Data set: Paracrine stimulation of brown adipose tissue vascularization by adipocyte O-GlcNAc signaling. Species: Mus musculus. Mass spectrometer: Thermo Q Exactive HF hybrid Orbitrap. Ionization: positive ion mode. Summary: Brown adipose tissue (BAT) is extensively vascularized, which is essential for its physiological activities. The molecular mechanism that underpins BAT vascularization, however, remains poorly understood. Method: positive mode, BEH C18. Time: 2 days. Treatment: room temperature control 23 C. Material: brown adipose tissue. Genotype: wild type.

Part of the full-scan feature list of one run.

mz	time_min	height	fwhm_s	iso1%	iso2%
360.0047	0.66	2.9e5	2	-	-
224.9391	0.66	2.9e5	3	-	-
88.0394	0.66	2.4e6	5	-	-
489.1153	0.66	1.2e6	3	-	-
97.0286	0.66	7.7e5	3	-	-
245.0611	0.66	6.7e5	3	-	-
74.0238	0.66	5.4e5	6	-	-
145.0497	0.66	4.7e5	6	-	-
414.0456	0.66	4.1e5	4	-	-
220.0817	0.66	3.8e5	5	-	-
129.0660	0.66	3.6e5	3	-	-
276.1554	0.66	3.1e5	4	-	-
84.0446	0.67	4.8e6	3	-	-
263.1463	0.67	4.2e6	2	-	-
235.0926	0.67	2.0e6	3	-	-
191.1029	0.67	1.7e6	2	-	-
282.1191	0.67	1.2e6	3	-	-
361.1654	0.67	1.2e6	2	-	-
154.0589	0.67	1.1e6	2	-	-
170.0329	0.67	9.6e5	2	-	-
85.0285	0.67	7.0e5	5	-	-
310.1133	0.67	6.6e5	4	-	-
159.0515	0.67	5.2e5	3	-	-
141.9994	0.67	4.9e5	3	-	-
447.0679	0.67	4.2e5	3	-	-
131.0108	0.67	3.7e5	3	-	-
165.1005	0.67	3.5e5	2	-	-
272.1064	0.67	3.4e5	2	-	-
103.0949	0.67	3.3e5	7	-	-
194.1033	0.67	3.2e5	3	-	-
205.0822	0.68	4.9e6	3	8	-
229.0882	0.68	4.8e6	3	-	-
238.0136	0.68	3.6e6	3	-	-
70.0653	0.68	3.6e6	3	-	-
176.1396	0.68	3.4e6	2	-	-
427.0955	0.68	3.3e6	3	16	8
173.0924	0.68	2.4e6	2	-	-
144.0658	0.68	2.4e6	3	-	-
75.0442	0.68	1.7e6	3	-	-
186.1063	0.68	1.5e6	2	-	-
